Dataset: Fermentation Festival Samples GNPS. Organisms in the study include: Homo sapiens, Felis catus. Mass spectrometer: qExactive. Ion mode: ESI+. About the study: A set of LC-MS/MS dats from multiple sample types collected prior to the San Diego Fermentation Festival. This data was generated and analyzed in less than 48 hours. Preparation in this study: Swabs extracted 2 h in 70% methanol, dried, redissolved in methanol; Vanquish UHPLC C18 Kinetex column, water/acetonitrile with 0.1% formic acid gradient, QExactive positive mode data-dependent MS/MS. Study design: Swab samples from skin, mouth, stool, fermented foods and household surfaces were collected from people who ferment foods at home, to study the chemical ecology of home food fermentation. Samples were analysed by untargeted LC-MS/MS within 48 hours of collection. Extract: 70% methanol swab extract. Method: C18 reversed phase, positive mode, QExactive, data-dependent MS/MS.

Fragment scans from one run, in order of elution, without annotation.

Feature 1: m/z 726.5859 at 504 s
262.2525 100
280.2628 11
250.2527 6

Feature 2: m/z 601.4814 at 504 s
319.2245 100
317.1721 62
321.2397 32
345.2043 11
229.0021 11
395.3676 9
413.3755 7
396.3736 7
454.9599 6
119.0852 6
205.2442 6

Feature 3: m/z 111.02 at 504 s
102.9566 100
106.0152 72

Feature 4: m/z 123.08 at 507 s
123.0796 100
101.8763 2

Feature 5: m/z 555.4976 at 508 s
245.2259 100
141.1272 96
109.1014 83
111.1170 76
123.1169 72
263.2363 58
133.1010 57
161.1323 52
147.1166 49
253.2520 45
149.1324 43
121.1012 41
151.1116 41
107.0856 38
137.1325 34
175.1476 33
163.1473 32
119.0854 29
179.1432 28
135.1164 27
125.1326 26
299.2577 26
281.2484 25
165.1269 23
137.0957 22
155.1430 22
189.1635 21
181.1586 19
165.1638 19
167.1430 18
179.1790 17
193.1588 17
235.2419 16
153.1271 16
105.0702 16
151.1476 14

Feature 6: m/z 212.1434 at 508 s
212.1431 100
181.1006 24
120.0810 24

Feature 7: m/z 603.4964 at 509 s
603.4976 100
321.2395 30
319.1875 14
557.5027 3
227.2006 3

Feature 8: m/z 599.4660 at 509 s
599.4636 100
317.2085 95
343.2216 47
315.1572 35
195.0991 4
411.3655 4
315.1923 4
245.2253 4

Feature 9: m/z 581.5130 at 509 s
245.2267 100
141.1270 85
111.1172 70
109.1013 59
123.1167 56
133.1010 46
147.1167 46
135.1165 41
137.1323 41
263.2364 40
163.1480 39
299.2580 37
107.0857 35
253.2521 35
175.1481 32
121.1014 31
161.1321 31
179.1430 30
119.0857 29
151.1117 29
281.2475 28
165.1272 16
105.0702 14
189.1642 13
125.1322 13
193.1579 13
179.1788 12
111.0803 12
149.1321 12
372.1561 10
155.1424 10
137.0957 9
335.2573 8
169.1225 8
157.1219 8
229.8911 8

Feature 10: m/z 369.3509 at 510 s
369.3507 100
161.1323 85
147.1166 70
135.1168 60
109.1014 56
149.1324 49
175.1480 40
215.1790 39
121.1012 30
203.1792 28
123.1169 27
189.1640 26
107.0859 25
133.1011 22
287.2716 22
111.1169 20
105.0701 19
243.2102 19
201.1633 19
259.2418 17
229.1948 16
163.1479 16
217.1951 16
119.0857 16
257.2249 15
233.2256 14
219.2101 12
273.2581 12
137.1324 11
187.1479 11
159.1167 10
207.2108 9
173.1324 9
193.1949 9
247.2411 9
151.1480 8

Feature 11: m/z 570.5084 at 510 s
279.2314 100
169.1221 86
109.1015 36
123.1170 35
127.1116 26
183.1377 13
153.1272 12
261.2206 11
135.1170 11
137.1322 9
155.1429 7
121.1012 7
243.2101 7
209.1534 6
107.0857 6
251.2360 5
147.1167 5
179.1425 5

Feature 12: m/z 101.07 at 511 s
101.0713 100
101.0349 57
101.1077 43
101.0792 14

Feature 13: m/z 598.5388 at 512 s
245.2260 100
263.2373 70
109.1015 65
111.1170 52
161.1324 47
147.1165 43
155.1433 43
133.1009 42
281.2460 41
123.1170 40
121.1014 39
149.1320 37
299.2578 33
137.1324 32
107.0859 31
175.1480 30
135.1166 30
163.1481 27
179.1431 26
165.1274 25
141.1270 24
125.1326 24
189.1635 22
181.1582 22
119.0857 21
137.0961 20
255.2306 20
253.2514 20
193.1589 19
111.0808 11
125.0962 11
165.1637 11
151.1483 11
153.1270 11
235.2418 11
183.1376 11

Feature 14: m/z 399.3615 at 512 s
399.3618 100
109.0650 87
381.3510 40
177.1269 28
163.1477 26
109.1012 23
303.3058 23
135.1168 22
149.1326 20
121.1014 18
159.1165 18
123.0804 17
123.1169 15
191.1791 13
107.0858 12
241.1944 12
163.1118 11
255.2108 10
213.1637 10
111.1170 9
201.1635 5
177.1633 5
133.1013 5
147.1161 5
119.0859 5
175.1479 4
215.1788 4
227.1790 4
145.1005 4
199.1476 4
205.1952 4
233.2263 4
137.1322 4
289.2877 4
269.2269 4

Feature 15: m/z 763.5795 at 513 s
763.5820 100
353.2292 15
351.2141 14
325.2749 2
326.2784 2
351.1764 1
745.5646 1
307.2640 1
335.2193 1
750.2900 1

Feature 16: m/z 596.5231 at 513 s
183.1378 100
279.2312 67
251.2364 32
153.1273 16
261.2206 15
141.1272 13
121.1012 10
135.1165 10
123.1168 9
233.2265 8
109.1014 8
169.1582 8
243.2105 7
107.0858 6
137.1325 4

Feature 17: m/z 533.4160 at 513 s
227.2005 100
228.2036 76
533.4080 40
448.3962 5
126.0592 5
160.8127 5
235.0164 5
134.9956 4

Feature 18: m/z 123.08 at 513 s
123.0794 100
123.0917 93
123.1172 17
123.0664 13

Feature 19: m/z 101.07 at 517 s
101.0713 100
101.0349 53
101.1076 42
101.0792 14

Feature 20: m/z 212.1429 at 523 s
212.1431 100
120.0809 30
181.1011 27

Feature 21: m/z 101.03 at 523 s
101.0713 100
101.0348 67
101.1076 36

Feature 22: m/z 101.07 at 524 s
101.0714 100
101.0349 74
101.1077 61
101.0792 19

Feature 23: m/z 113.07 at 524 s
113.1074 100
113.0904 66
113.0713 54
113.0836 14
113.0597 11

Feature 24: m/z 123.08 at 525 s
123.0794 100
112.2836 3
104.2592 3

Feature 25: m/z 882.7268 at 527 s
283.2626 100
197.0807 21
269.2480 13

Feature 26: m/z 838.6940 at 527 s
283.2625 100
269.2468 15
255.2316 6

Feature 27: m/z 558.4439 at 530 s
541.4069 100
309.2782 22
387.2359 12
373.2192 11
105.0703 5

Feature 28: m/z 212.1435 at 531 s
212.1429 100
120.0808 29
181.1008 23
208.0431 3
197.1321 3

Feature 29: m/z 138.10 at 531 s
138.1024 100
121.0761 34
111.0919 5
120.0560 2

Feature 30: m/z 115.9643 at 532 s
115.9644 100
100.1363 22

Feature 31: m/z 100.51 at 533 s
100.0760 100
100.0509 10
100.1125 4
100.0397 3

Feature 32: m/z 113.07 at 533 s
113.0712 100
103.9335 4

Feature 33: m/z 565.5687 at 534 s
282.2789 100
310.3100 91
309.3254 23
281.2948 21
262.2526 17
263.2563 16
299.3054 12
327.3369 12

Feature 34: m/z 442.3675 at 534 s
442.3674 100
365.3201 58
383.3299 44
157.1006 33
424.3557 32
400.3573 30
382.3467 19
159.1165 7
107.0495 7
185.1324 7
191.1070 7
105.0701 5
216.1388 5
308.2244 4
185.0628 4
321.7094 4
123.0211 4
145.1022 4
114.9486 4

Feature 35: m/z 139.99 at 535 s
116.9721 100
122.0714 34
123.0919 10

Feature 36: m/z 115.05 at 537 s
115.0505 100
109.9740 7

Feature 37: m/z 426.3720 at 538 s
426.3725 100
367.3352 92
384.3619 73
159.1169 46
161.1319 13
145.1013 10
147.1168 10
173.1326 10
385.3446 9
218.1534 8
255.2106 8
109.1013 7
133.1010 6
107.0858 6
199.1481 6
213.1634 6
241.1951 6
219.2098 5
187.1476 5
119.0855 5
227.1792 5
123.1168 4
150.0916 4

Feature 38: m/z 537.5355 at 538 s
282.2787 100
281.2946 22
299.3053 14

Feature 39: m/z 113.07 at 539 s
113.1075 100
113.0905 75
113.0713 50
113.0838 12
113.0596 7

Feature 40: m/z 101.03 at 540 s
101.0714 100
101.0349 73
101.1077 46
101.0793 20
